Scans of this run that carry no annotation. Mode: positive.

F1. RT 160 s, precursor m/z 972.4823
* 525.1747 (I=2)
* 581.2409 (I=14)
* 582.2442 (I=3)
* 635.2750 (I=1)
* 637.3029 (I=100)
* 638.3093 (I=22)
* 654.3302 (I=49)
* 655.3329 (I=7)
* 972.4778 (I=33)

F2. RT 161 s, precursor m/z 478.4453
* 88.1124 (I=59)
* 167.9947 (I=6)
* 195.1217 (I=2)
* 211.1347 (I=2)
* 337.2829 (I=6)
* 371.0984 (I=6)
* 443.2675 (I=9)
* 443.3239 (I=2)
* 461.2624 (I=1)
* 478.4468 (I=100)

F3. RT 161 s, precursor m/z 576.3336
* 119.0855 (I=26)
* 133.0645 (I=5)
* 173.0908 (I=2)
* 184.0727 (I=18)
* 235.1500 (I=4)
* 243.0981 (I=4)
* 263.1274 (I=8)
* 307.1164 (I=5)
* 397.2037 (I=8)
* 411.1796 (I=8)
* 531.2732 (I=100)
* 558.3716 (I=4)
* 558.3967 (I=4)
* 576.3360 (I=96)

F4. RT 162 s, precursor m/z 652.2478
* 184.0732 (I=33)
* 570.2407 (I=4)
* 579.2416 (I=7)
* 581.2521 (I=1)
* 633.2702 (I=2)
* 635.2913 (I=100)
* 635.3443 (I=1)
* 635.3728 (I=1)
* 643.2998 (I=3)
* 644.3141 (I=4)

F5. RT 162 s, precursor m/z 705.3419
* 69.0463 (I=11)
* 184.0732 (I=2)
* 413.3381 (I=1)
* 637.3239 (I=1)
* 643.2881 (I=2)
* 645.1505 (I=1)
* 645.1904 (I=1)
* 645.3300 (I=3)
* 645.3804 (I=1)
* 659.3016 (I=1)
* 663.3330 (I=1)
* 664.2752 (I=1)
* 664.3032 (I=2)
* 705.3368 (I=100)

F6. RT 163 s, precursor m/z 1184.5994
* 119.0847 (I=2)
* 263.1270 (I=1)
* 307.1178 (I=2)
* 397.2007 (I=6)
* 411.1801 (I=3)
* 531.2739 (I=100)
* 548.3004 (I=12)
* 637.3049 (I=12)
* 654.3295 (I=6)
* 1184.5991 (I=52)

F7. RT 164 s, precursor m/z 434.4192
* 88.1121 (I=93)
* 119.0845 (I=9)
* 135.0787 (I=12)
* 339.1892 (I=6)
* 349.2033 (I=10)
* 352.3185 (I=6)
* 393.2259 (I=13)
* 393.2876 (I=9)
* 399.2596 (I=6)
* 417.1480 (I=5)
* 417.2055 (I=16)
* 417.2259 (I=11)
* 417.3383 (I=5)
* 434.4175 (I=100)

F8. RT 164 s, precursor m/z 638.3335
* 337.0255 (I=6)
* 338.0291 (I=4)
* 393.0861 (I=5)
* 394.0929 (I=5)
* 469.1119 (I=2)
* 470.1180 (I=5)
* 525.1805 (I=9)
* 526.1838 (I=26)
* 581.2423 (I=14)
* 582.2459 (I=100)
* 621.3116 (I=2)
* 636.2763 (I=1)

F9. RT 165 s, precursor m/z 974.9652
* 444.3711 (I=2)
* 581.2448 (I=7)
* 617.1678 (I=2)
* 637.3093 (I=96)
* 638.3055 (I=17)
* 654.3337 (I=21)
* 655.3244 (I=4)
* 659.2836 (I=72)
* 660.2919 (I=4)
* 660.3032 (I=4)
* 696.3724 (I=2)
* 931.1274 (I=2)
* 966.9600 (I=4)
* 974.9568 (I=100)

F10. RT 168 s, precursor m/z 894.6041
* 151.0965 (I=27)
* 347.3151 (I=42)
* 364.3412 (I=100)
* 433.1548 (I=3)
* 531.2761 (I=15)
* 537.2780 (I=4)
* 537.2992 (I=3)
* 538.2886 (I=12)
* 548.2933 (I=3)
* 553.2587 (I=24)
* 616.1794 (I=60)
* 617.1898 (I=5)
* 638.1680 (I=4)
* 876.5298 (I=3)

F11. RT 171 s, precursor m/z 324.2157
* 57.0337 (I=4)
* 131.0678 (I=2)
* 149.0212 (I=49)
* 205.0873 (I=28)
* 220.9647 (I=5)
* 271.2294 (I=3)
* 279.1599 (I=49)
* 289.1720 (I=6)
* 289.2560 (I=5)
* 307.1905 (I=2)
* 307.2066 (I=4)
* 307.2480 (I=4)
* 307.2746 (I=5)
* 324.2199 (I=100)

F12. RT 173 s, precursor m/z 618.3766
* 88.0786 (I=1)
* 88.1123 (I=25)
* 119.0857 (I=1)
* 263.1338 (I=1)
* 382.1829 (I=1)
* 400.1797 (I=1)
* 411.1741 (I=1)
* 501.2812 (I=2)
* 531.2689 (I=8)
* 558.2664 (I=1)
* 559.1698 (I=3)
* 560.3706 (I=5)
* 616.4201 (I=2)
* 618.3743 (I=100)

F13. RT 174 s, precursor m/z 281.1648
* 65.0413 (I=1)
* 93.0356 (I=1)
* 121.0242 (I=2)
* 121.0341 (I=1)
* 122.0299 (I=3)
* 123.0334 (I=2)
* 149.0228 (I=62)
* 150.0264 (I=77)
* 151.0284 (I=100)
* 205.0809 (I=3)
* 205.0929 (I=1)
* 206.0906 (I=6)
* 207.0898 (I=16)
* 281.1646 (I=22)

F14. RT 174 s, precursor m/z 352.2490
* 59.0611 (I=2)
* 74.0979 (I=100)
* 113.0609 (I=1)
* 149.0307 (I=1)
* 182.0791 (I=1)
* 269.1620 (I=1)
* 279.0884 (I=6)
* 279.1580 (I=2)
* 289.9306 (I=2)
* 292.2134 (I=2)
* 293.0633 (I=2)
* 334.2436 (I=3)
* 335.2169 (I=3)
* 352.2451 (I=52)

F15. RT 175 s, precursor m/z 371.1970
* 59.0623 (I=100)
* 88.1134 (I=13)
* 109.0970 (I=10)
* 129.0541 (I=21)
* 147.0644 (I=8)
* 166.9514 (I=31)
* 266.9914 (I=19)
* 268.2580 (I=11)
* 268.9786 (I=92)
* 354.3040 (I=12)
* 354.3475 (I=51)
* 355.0609 (I=9)
* 356.2199 (I=15)
* 371.1960 (I=91)

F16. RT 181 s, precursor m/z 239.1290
* 84.0911 (I=5)
* 98.9769 (I=26)
* 105.0348 (I=31)
* 110.0207 (I=16)
* 119.0917 (I=6)
* 127.0511 (I=6)
* 152.0749 (I=7)
* 154.0796 (I=7)
* 155.0502 (I=11)
* 163.0739 (I=100)
* 197.0882 (I=11)
* 197.0996 (I=39)
* 197.1446 (I=11)
* 221.1612 (I=23)

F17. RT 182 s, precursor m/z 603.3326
* 59.0633 (I=4)
* 73.0760 (I=1)
* 183.0377 (I=1)
* 184.0709 (I=1)
* 228.9966 (I=1)
* 325.2710 (I=1)
* 379.1056 (I=1)
* 435.1698 (I=13)
* 545.2757 (I=3)
* 585.4167 (I=1)
* 603.3333 (I=100)

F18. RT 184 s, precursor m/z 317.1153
* 59.0629 (I=3)
* 128.9546 (I=4)
* 254.9988 (I=2)
* 256.9465 (I=2)
* 256.9672 (I=13)
* 256.9834 (I=4)
* 258.1303 (I=4)
* 258.2490 (I=3)
* 258.9912 (I=3)
* 275.1186 (I=3)
* 282.1747 (I=3)
* 282.2126 (I=3)
* 300.1422 (I=2)
* 317.1149 (I=100)

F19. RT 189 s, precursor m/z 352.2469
* 59.0620 (I=6)
* 59.0692 (I=3)
* 74.0982 (I=100)
* 84.0812 (I=3)
* 88.1123 (I=3)
* 127.0884 (I=3)
* 147.1121 (I=2)
* 204.9370 (I=2)
* 277.2790 (I=2)
* 279.0815 (I=2)
* 279.0998 (I=3)
* 335.2142 (I=3)
* 335.2904 (I=10)
* 352.2467 (I=61)

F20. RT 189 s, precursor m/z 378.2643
* 83.0868 (I=10)
* 100.1123 (I=100)
* 149.0213 (I=6)
* 151.0951 (I=15)
* 211.2040 (I=13)
* 262.0462 (I=4)
* 279.1001 (I=3)
* 297.0066 (I=8)
* 343.2270 (I=5)
* 361.0922 (I=4)
* 361.1878 (I=4)
* 361.2610 (I=4)
* 361.3311 (I=21)
* 378.2596 (I=81)

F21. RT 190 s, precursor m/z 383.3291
* 81.0712 (I=1)
* 157.1006 (I=1)
* 301.1410 (I=43)
* 309.2083 (I=1)
* 323.2241 (I=49)
* 324.2283 (I=2)
* 341.2378 (I=2)
* 365.3260 (I=1)
* 383.3301 (I=100)

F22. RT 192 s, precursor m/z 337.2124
* 59.0625 (I=100)
* 236.1696 (I=1)
* 254.0659 (I=3)
* 279.0808 (I=2)
* 279.0997 (I=4)
* 296.1271 (I=2)
* 319.2299 (I=1)
* 337.2125 (I=64)

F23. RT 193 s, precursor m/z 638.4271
* 59.0626 (I=12)
* 582.2373 (I=1)
* 582.2706 (I=2)
* 593.3597 (I=1)
* 620.3073 (I=1)
* 621.2749 (I=1)
* 621.3141 (I=5)
* 621.3718 (I=1)
* 638.4240 (I=100)

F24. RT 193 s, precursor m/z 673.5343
* 329.2419 (I=100)
* 367.2809 (I=19)
* 389.2628 (I=6)
* 613.5021 (I=2)
* 673.5338 (I=64)

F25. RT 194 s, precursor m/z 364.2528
* 71.0889 (I=2)
* 123.1150 (I=1)
* 253.2527 (I=3)
* 254.2541 (I=3)
* 255.2580 (I=7)
* 273.2688 (I=2)
* 323.2252 (I=100)
* 327.2852 (I=3)
* 328.2919 (I=3)
* 329.2944 (I=45)
* 341.2366 (I=5)
* 346.3006 (I=1)
* 347.3041 (I=29)
* 364.2504 (I=6)

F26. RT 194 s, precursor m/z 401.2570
* 101.0698 (I=4)
* 175.1173 (I=4)
* 240.2291 (I=4)
* 323.2111 (I=17)
* 323.2283 (I=100)
* 324.2198 (I=5)
* 341.0956 (I=17)
* 343.1996 (I=10)
* 360.1884 (I=5)
* 366.3424 (I=5)
* 383.2240 (I=4)
* 383.2314 (I=7)
* 383.2536 (I=20)
* 383.3235 (I=7)

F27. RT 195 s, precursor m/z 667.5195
* 309.2081 (I=13)
* 323.2242 (I=10)
* 327.2203 (I=1)
* 341.2291 (I=1)
* 383.2458 (I=4)
* 607.4930 (I=11)
* 649.5045 (I=1)
* 665.3973 (I=1)
* 667.5169 (I=100)

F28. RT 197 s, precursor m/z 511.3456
* 59.0648 (I=12)
* 167.0812 (I=2)
* 185.0765 (I=5)
* 293.1931 (I=3)
* 325.2188 (I=8)
* 370.3494 (I=6)
* 444.2091 (I=3)
* 451.2682 (I=4)
* 470.3115 (I=2)
* 474.7310 (I=2)
* 476.2341 (I=6)
* 494.2098 (I=2)
* 494.2428 (I=6)
* 511.3508 (I=100)

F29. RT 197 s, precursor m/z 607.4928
* 165.0917 (I=3)
* 301.1394 (I=100)
* 323.2261 (I=50)
* 329.2438 (I=50)
* 341.2384 (I=4)
* 431.3929 (I=5)
* 431.4090 (I=3)
* 435.2542 (I=2)
* 547.2411 (I=2)
* 563.2459 (I=2)
* 607.4991 (I=53)

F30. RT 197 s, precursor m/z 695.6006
* 59.0633 (I=2)
* 329.2437 (I=2)
* 350.3031 (I=6)
* 351.3080 (I=100)
* 367.2834 (I=2)
* 574.3904 (I=1)
* 580.5396 (I=26)
* 635.4830 (I=3)
* 635.5110 (I=1)
* 637.3256 (I=1)
* 695.5993 (I=50)

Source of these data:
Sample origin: Mus musculus
Study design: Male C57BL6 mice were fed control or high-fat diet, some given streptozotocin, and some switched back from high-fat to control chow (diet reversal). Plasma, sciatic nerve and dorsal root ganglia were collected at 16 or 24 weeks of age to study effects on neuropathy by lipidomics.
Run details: treatment: high-fat diet plus streptozotocin; strain: C57BL/6; time: 16 weeks of age; material: plasma
Title: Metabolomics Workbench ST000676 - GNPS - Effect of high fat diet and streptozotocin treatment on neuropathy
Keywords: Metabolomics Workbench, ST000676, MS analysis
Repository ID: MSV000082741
